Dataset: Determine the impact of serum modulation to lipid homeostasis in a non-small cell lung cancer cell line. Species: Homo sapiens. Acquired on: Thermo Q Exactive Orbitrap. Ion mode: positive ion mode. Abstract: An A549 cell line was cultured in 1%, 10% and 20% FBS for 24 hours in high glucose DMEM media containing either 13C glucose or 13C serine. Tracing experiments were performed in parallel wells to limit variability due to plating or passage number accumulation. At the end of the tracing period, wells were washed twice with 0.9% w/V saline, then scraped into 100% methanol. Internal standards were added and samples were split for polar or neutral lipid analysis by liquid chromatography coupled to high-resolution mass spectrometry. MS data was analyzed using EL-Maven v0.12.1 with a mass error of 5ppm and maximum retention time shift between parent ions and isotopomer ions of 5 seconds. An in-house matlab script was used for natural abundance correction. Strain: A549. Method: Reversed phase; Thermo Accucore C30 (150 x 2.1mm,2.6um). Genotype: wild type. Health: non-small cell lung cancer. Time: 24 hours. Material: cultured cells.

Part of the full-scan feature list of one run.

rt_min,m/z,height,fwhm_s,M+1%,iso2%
19.10,742.574,4.2e5,15,-,-
19.10,825.619,4.1e5,10,-,-
19.10,827.634,3.2e5,11,-,-
19.10,567.539,2.6e5,5,-,-
19.10,850.632,2.5e5,14,-,-
19.10,740.657,2.3e5,10,-,-
19.10,571.553,2.1e5,5,-,-
19.10,765.669,1.8e5,10,-,-
19.10,844.224,1.7e5,41,-,-
19.10,509.475,1.3e5,26,-,-
19.10,1036.261,1.2e5,14,-,-
19.11,565.532,1.8e5,5,-,-
19.11,874.309,1.6e5,3,-,-
19.11,888.442,1.4e5,3,-,-
19.11,288.252,1.1e5,3,-,-
19.12,783.571,6.6e5,7,-,-
19.12,392.292,2.6e5,6,-,-
19.12,380.241,1.4e5,17,-,-
19.12,342.107,1.1e5,17,-,-
19.13,869.663,8.1e5,18,45,48
19.13,614.551,6.8e5,8,-,-
19.13,698.255,6.8e5,7,61,51
19.13,826.631,6.1e5,26,-,-
19.13,739.655,5.6e5,11,-,-
19.13,868.660,4.5e5,30,-,-
19.13,763.660,3.8e5,11,29,-
19.13,558.508,2.6e5,7,-,-
19.13,569.545,2.6e5,5,-,-
19.13,342.299,2.5e5,8,-,-
19.13,873.677,2.3e5,14,64,83
19.13,552.497,2.1e5,7,-,-
19.13,891.338,1.9e5,4,-,-
19.13,700.572,1.9e5,24,-,-
19.13,846.636,1.7e5,18,-,-
19.13,523.471,1.5e5,7,-,-
19.13,313.273,1.5e5,11,-,-
19.13,879.697,1.4e5,7,-,-
19.13,598.511,1.3e5,6,-,-
19.13,468.389,1.3e5,18,-,-
19.13,664.527,1.2e5,4,-,-
19.13,568.541,1.1e5,3,-,-
19.13,484.282,1.1e5,3,-,-
19.14,736.645,4.6e5,10,-,-
19.14,593.555,4.4e5,7,59,-
19.14,591.547,3.5e5,6,55,-
19.14,1114.352,2.5e5,5,75,98
19.14,670.561,2.3e5,12,-,-
19.14,590.544,2.0e5,7,-,-
19.14,599.575,2.0e5,5,-,-
19.14,790.514,1.8e5,6,-,-
19.14,743.577,1.8e5,11,-,-
19.14,637.550,1.8e5,7,-,-
19.14,832.652,1.7e5,13,-,-
19.14,616.557,1.3e5,6,-,-
19.15,595.561,4.9e5,6,-,-
19.15,314.268,2.8e5,6,-,-
19.15,634.539,1.8e5,4,-,-
19.15,361.273,1.3e5,5,-,-
19.15,372.318,1.2e5,14,-,-
19.16,587.534,1.1e6,6,44,28
19.16,597.568,4.1e5,6,33,-
19.16,584.524,3.9e5,7,46,-
19.16,316.283,2.3e5,7,-,-
19.16,589.479,1.3e5,5,-,-
19.17,777.638,5.2e5,9,32,-
19.17,796.522,5.1e5,8,56,-
19.17,663.566,5.0e5,6,47,22
19.17,799.532,2.7e5,8,50,-
19.17,610.540,2.6e5,16,-,-
19.17,660.556,2.4e5,6,-,-
19.17,877.690,2.0e5,13,-,-
19.17,784.560,1.6e5,12,-,-
19.17,803.567,1.4e5,5,-,-
19.17,876.686,1.3e5,10,-,-
19.17,853.681,1.3e5,9,-,-
19.17,419.315,1.3e5,9,-,-
19.17,512.416,1.1e5,7,-,-
19.17,524.540,1.1e5,3,-,-
19.17,552.274,1.1e5,4,-,-
19.18,613.550,1.0e6,7,-,-
19.18,1368.382,9.7e5,6,126,-
19.18,707.571,4.8e5,7,47,-
19.18,592.490,2.5e5,10,49,-
19.18,578.513,1.9e5,8,-,-
19.18,790.589,1.8e5,13,-,-
19.18,668.523,1.7e5,5,-,-
19.18,285.100,1.3e5,7,-,-
19.19,897.685,2.7e5,14,-,-
19.19,896.683,2.5e5,13,-,-
19.19,891.667,2.3e5,14,-,-
19.19,615.555,2.2e5,9,-,-
19.19,671.592,1.5e5,3,-,-
19.19,713.590,1.4e5,2,-,-
19.19,669.585,1.4e5,4,-,-
19.19,322.174,1.1e5,2,-,-
19.19,617.562,1.1e5,5,-,-
19.20,704.559,3.4e5,5,-,-
19.20,689.581,3.2e5,6,51,-
19.20,618.506,2.8e5,6,40,-
19.20,730.576,2.1e5,4,-,-
19.20,818.224,2.1e5,9,76,58
19.20,860.613,1.6e5,6,-,-
19.21,715.595,1.5e5,6,-,-
19.22,890.662,3.8e5,14,-,-
19.22,809.627,1.4e5,7,-,-
19.22,750.734,1.3e5,7,-,-
19.23,893.673,4.7e5,11,66,99
19.23,1131.292,2.5e5,11,87,-
19.23,1130.292,2.1e5,13,-,-
19.23,802.603,1.8e5,5,-,-
19.23,439.414,1.4e5,8,-,-
19.24,892.670,2.5e5,11,-,-
19.25,799.595,9.9e5,6,39,39
19.25,857.663,1.4e5,10,-,-
19.26,621.592,1.1e6,5,44,-
19.26,792.551,5.1e5,5,45,-
19.26,598.603,2.8e5,5,-,-
19.26,580.593,1.4e5,4,-,-
19.26,803.607,1.4e5,5,-,-
19.27,807.657,3.0e5,9,42,66
19.27,862.631,2.2e5,9,60,-
19.28,629.550,2.8e5,6,-,-
19.28,600.519,2.3e5,11,-,-
19.28,808.638,1.7e5,7,-,-
19.28,740.590,1.5e5,2,-,-
19.28,898.690,1.4e5,10,91,-
19.29,801.639,6.8e5,7,42,-
19.29,855.656,2.1e5,11,-,-
19.29,548.540,1.7e5,6,-,-
19.30,805.651,2.7e5,6,-,-
19.30,566.551,2.5e5,6,58,-
19.30,733.575,2.2e5,6,-,-
19.30,852.646,2.0e5,14,63,-
19.30,743.570,1.6e5,5,-,-
19.30,679.431,1.5e5,5,-,-
19.30,1296.359,1.3e5,7,-,-
19.31,784.584,6.9e5,14,35,-
19.31,825.646,5.2e5,13,58,-
19.31,551.550,2.5e5,10,-,-
19.31,733.556,2.4e5,7,-,-
19.31,616.565,1.7e5,5,-,-
19.31,800.555,1.4e5,10,-,-
19.31,341.100,1.3e5,15,-,-
19.31,470.259,1.1e5,4,-,-
19.31,787.592,7.6e5,7,-,-
19.31,734.606,6.1e5,11,50,-
19.31,850.250,1.6e5,26,67,-
19.31,609.592,1.6e5,7,-,-
19.32,824.643,5.4e5,12,-,-
19.32,801.110,2.1e5,10,-,-
19.32,730.531,2.0e5,24,-,-
19.32,813.698,1.8e5,7,-,-
19.32,741.562,1.6e5,6,-,-
19.32,852.587,1.4e5,4,-,-
19.32,980.277,1.2e5,6,-,-
19.33,787.685,6.6e5,9,-,-
19.33,839.620,6.2e5,7,37,46
19.33,829.680,4.0e5,14,-,-
19.33,737.616,2.3e5,28,-,-
19.33,868.555,1.7e5,4,-,-
19.33,888.442,1.6e5,22,-,-
19.33,848.650,1.4e5,20,-,-
19.33,803.116,1.4e5,4,-,-
19.33,813.106,1.2e5,3,-,-
19.34,827.653,1.7e5,10,-,-
19.34,881.594,1.6e5,9,-,-
19.35,821.633,5.5e5,12,-,-
19.35,723.564,4.4e5,7,61,35
19.35,828.678,3.0e5,14,-,-
19.35,639.566,2.8e5,6,46,-
19.35,878.584,2.1e5,12,-,-
19.36,829.581,5.1e5,11,60,37
19.36,818.626,5.0e5,8,-,-
19.36,733.595,4.0e5,20,-,-
19.36,848.629,1.8e5,19,-,-
19.36,727.577,1.6e5,6,-,-
19.36,802.112,1.5e5,5,-,-
19.36,367.269,1.3e5,44,-,-
19.36,600.467,1.2e5,7,-,-
19.37,809.684,8.5e5,10,42,-
19.37,823.660,8.2e5,16,64,99
19.37,826.570,5.1e5,11,58,-
19.37,778.605,3.8e5,5,-,-
19.37,828.638,2.4e5,25,-,-
19.37,823.706,2.3e5,11,-,-
19.37,731.589,2.0e5,6,-,-
19.37,729.583,1.8e5,5,-,-
19.37,806.632,1.3e5,3,-,-
19.37,763.415,1.1e5,6,-,-
19.38,1070.326,1.8e5,5,73,-
19.38,763.650,1.7e5,8,-,-
19.38,736.606,1.3e5,5,-,-
19.39,833.649,7.3e5,13,64,42
19.39,634.575,1.5e5,5,-,-
19.39,804.120,1.2e5,5,-,-
19.40,774.600,5.6e5,11,-,-
19.40,866.653,5.0e5,11,-,-
19.40,819.692,4.6e5,10,50,78
19.40,784.621,3.0e5,13,-,-
19.40,614.580,2.4e5,6,-,-
19.40,615.582,2.1e5,4,-,-
19.40,703.574,1.9e5,23,-,-
19.40,825.713,1.6e5,6,-,-
19.40,837.663,1.5e5,10,-,-
19.40,631.566,1.3e5,7,-,-
19.40,556.441,1.2e5,21,-,-
19.41,864.647,7.5e5,34,-,-
19.41,610.566,5.3e5,6,43,-
19.41,781.584,3.7e5,7,48,-
19.41,804.588,2.7e5,4,-,-
19.41,616.586,2.4e5,5,-,-
19.41,612.573,2.0e5,7,-,-
19.41,807.599,1.9e5,5,-,-
19.41,613.576,1.7e5,5,-,-
19.41,784.526,1.4e5,7,-,-
19.41,588.317,1.3e5,18,-,-
19.41,522.203,1.1e5,5,-,-
19.42,827.674,6.8e5,15,-,-
19.43,790.534,3.4e5,9,-,-
19.43,778.615,2.7e5,8,-,-
19.43,779.587,2.0e5,5,-,-
19.43,775.575,1.4e5,5,-,-
19.43,715.597,1.4e5,4,-,-
19.43,836.659,1.2e5,11,-,-
19.43,780.213,1.1e5,30,-,-
19.44,778.574,6.5e5,7,44,-
19.44,763.627,5.5e5,7,32,-
19.44,822.600,5.3e5,8,50,41
19.44,826.670,4.8e5,15,-,-
19.44,689.581,2.8e5,6,48,62
19.44,815.213,1.3e5,4,-,-
19.44,827.615,1.2e5,6,-,-
19.45,618.593,1.6e5,6,-,-
19.45,972.248,1.2e5,17,-,-
19.45,372.319,1.1e5,263,-,-
19.45,577.125,1.1e5,8,-,-
19.46,844.660,6.0e5,16,-,-
19.46,759.591,5.3e5,7,-,-
19.46,776.558,2.9e5,7,-,-
19.46,774.571,2.0e5,6,-,-
19.46,777.581,1.6e5,5,-,-
19.46,533.443,1.2e5,26,-,-
19.46,738.542,1.2e5,6,-,-
19.48,841.648,6.9e5,16,77,-
19.48,756.581,5.2e5,6,-,-
19.48,719.567,3.7e5,6,29,-
19.48,977.314,3.0e5,5,44,-
19.48,982.276,1.6e5,20,-,-
19.49,343.295,1.8e5,229,-,-
19.49,960.288,1.5e5,4,-,-
19.49,782.603,1.3e5,2,-,-
19.49,496.275,1.3e5,54,-,-
19.49,538.146,1.1e5,34,-,-
19.51,1188.371,2.0e5,5,91,84
19.51,684.577,1.4e5,21,-,-
19.51,275.258,1.1e5,40,-,-
19.51,796.585,1.0e6,6,46,22
19.51,799.595,3.0e5,6,64,64
19.51,837.684,2.3e5,11,57,-
19.51,572.523,1.2e5,8,-,-
19.51,818.568,1.1e5,5,-,-
19.52,843.657,9.6e5,17,-,-
19.52,700.573,1.1e5,5,-,-
19.53,606.506,1.4e5,5,-,-
19.54,845.664,7.0e5,16,52,44
19.54,781.636,2.2e5,10,-,-
19.54,598.540,1.2e5,5,-,-
19.55,601.550,2.4e5,6,-,-
19.55,1205.312,1.7e5,13,-,-
19.55,733.554,1.5e5,10,-,-
19.55,586.545,1.4e5,6,-,-
19.55,738.734,1.2e5,10,-,-
19.56,332.321,9.0e5,5,19,-
19.56,631.603,2.9e5,6,48,-
19.56,627.566,1.8e5,6,36,-
19.56,1194.065,1.1e5,2,84,-
19.57,316.289,7.1e5,5,21,-
19.57,776.618,3.9e5,12,-,-
19.57,602.567,2.4e5,5,-,-
19.57,1206.313,2.1e5,12,63,47
19.58,624.502,4.6e5,6,43,-
19.58,783.640,1.3e5,18,-,-
19.59,848.674,1.8e5,17,81,-
19.59,1204.312,1.7e5,10,-,-
19.60,772.275,4.4e5,5,61,50
19.60,851.684,1.3e5,16,-,-
19.60,853.692,1.2e5,12,-,-
19.61,685.436,1.3e5,29,-,-
19.62,719.544,1.3e5,12,-,-
19.62,892.243,1.2e5,6,87,73
19.62,715.592,1.1e5,9,-,-
19.64,871.681,2.9e5,17,52,-
19.65,780.592,7.9e5,6,44,24
19.65,783.602,7.8e5,6,42,52
19.65,866.664,4.0e5,18,-,-
19.65,802.574,1.1e5,6,-,-
19.67,761.655,5.3e5,11,40,-
19.67,873.687,1.5e5,19,-,-
19.68,610.626,2.6e5,8,40,-
19.68,758.590,1.8e5,5,-,-
19.68,759.593,1.5e5,5,-,-
19.69,768.623,2.0e5,6,-,-
19.69,776.558,1.7e5,6,41,-
19.69,505.423,1.4e5,8,-,-
19.70,587.550,5.8e5,7,32,-
19.70,769.621,2.7e5,12,-,-
19.70,805.692,1.3e5,5,-,-
19.71,829.681,8.7e5,10,49,26
19.71,777.617,1.5e5,13,-,-
19.71,665.583,1.3e5,6,-,-
19.71,691.599,1.2e5,5,-,-
19.71,310.311,1.2e5,9,-,-
19.78,549.536,4.0e5,19,-,-
19.78,694.708,2.7e5,8,42,-
19.79,829.652,1.8e5,15,-,-
19.79,801.613,1.6e5,7,-,-
19.80,798.603,3.8e5,7,51,27
19.80,846.638,3.0e5,13,54,-
19.80,831.659,2.6e5,14,56,74
19.80,322.175,1.2e5,28,-,-
19.81,506.530,5.8e5,5,34,-
19.81,480.514,3.2e5,6,33,-
19.81,809.655,1.7e5,18,49,-
19.82,704.560,1.5e5,6,-,-
19.82,1262.391,1.2e5,5,-,-
19.83,805.643,9.2e5,14,48,38
19.83,798.637,5.8e5,24,-,-
19.83,828.648,3.5e5,14,-,-
19.83,707.570,2.4e5,6,54,43
19.83,771.632,1.6e5,12,-,-
19.83,713.590,1.1e5,5,-,-
19.84,773.652,6.3e5,9,36,-
19.84,794.605,4.1e5,20,46,-
19.84,737.599,1.9e5,6,64,109
19.84,743.621,1.8e5,9,-,-
19.84,830.655,1.8e5,12,-,-
19.84,1263.393,1.6e5,6,96,61
19.84,741.612,1.6e5,7,-,-
19.84,550.539,1.5e5,19,-,-
19.84,647.670,1.4e5,8,56,-
19.84,715.596,1.2e5,5,-,-
19.84,493.460,1.2e5,15,-,-
19.84,897.696,1.1e5,11,-,-
19.85,664.697,3.6e5,7,51,-
19.85,755.567,3.2e5,6,38,-
19.85,774.539,3.0e5,6,50,-
19.85,832.698,2.8e5,6,57,41
19.85,806.606,1.7e5,8,48,-
19.85,475.462,1.4e5,29,-,-
19.86,826.679,1.5e5,6,-,-
19.86,892.680,1.2e5,12,-,-
19.88,742.619,2.0e5,12,-,-
19.88,1278.331,1.6e5,9,101,103
19.88,777.640,1.1e5,3,-,-
19.89,676.533,5.3e5,5,43,-
19.89,620.567,3.9e5,5,36,-
19.89,683.635,3.2e5,6,48,-
19.90,368.321,3.9e5,5,25,-
19.90,332.321,3.6e5,5,-,-
19.90,654.597,2.5e5,5,-,-
19.91,598.520,1.9e5,6,-,-
19.91,802.573,1.6e5,6,-,-
19.91,610.560,1.4e5,5,-,-
19.91,596.513,1.3e5,5,-,-
19.92,597.578,9.4e5,5,41,-
19.92,595.571,8.3e5,5,45,-
19.92,599.585,7.9e5,5,40,-
19.92,601.592,5.9e5,5,44,-
19.92,603.598,4.5e5,5,39,-
19.92,551.504,3.9e5,6,41,-
19.92,605.605,3.8e5,6,40,-
19.92,602.533,3.6e5,6,-,-
19.92,322.304,3.0e5,5,32,-
19.92,588.558,2.7e5,6,-,-
19.92,554.515,2.5e5,6,38,-
19.92,562.541,1.9e5,5,-,-
19.92,609.619,1.9e5,4,-,-
19.92,560.535,1.8e5,5,54,-
19.92,564.549,1.5e5,5,-,-
19.92,611.625,1.2e5,4,-,-
19.92,638.575,1.1e6,6,40,12
19.92,316.284,1.1e6,5,18,11
19.92,586.540,8.9e5,6,-,-
19.92,580.529,7.3e5,6,43,27
19.92,627.607,6.7e5,6,25,41
19.92,756.634,6.0e5,12,55,17
19.92,593.564,5.5e5,6,56,-
19.92,626.542,5.2e5,6,52,-
19.92,313.274,4.6e5,6,-,-
19.92,594.506,3.8e5,6,46,-
19.92,591.496,3.8e5,8,35,-
19.92,624.535,3.6e5,7,64,-
19.92,324.310,3.3e5,5,-,-
19.92,604.540,3.3e5,5,40,-
19.92,600.527,3.1e5,5,45,-
19.92,577.519,3.0e5,6,43,-
19.92,607.612,2.9e5,5,35,-
19.92,603.536,2.5e5,7,-,-
19.92,632.562,2.4e5,7,-,-
19.92,326.317,2.4e5,5,-,-
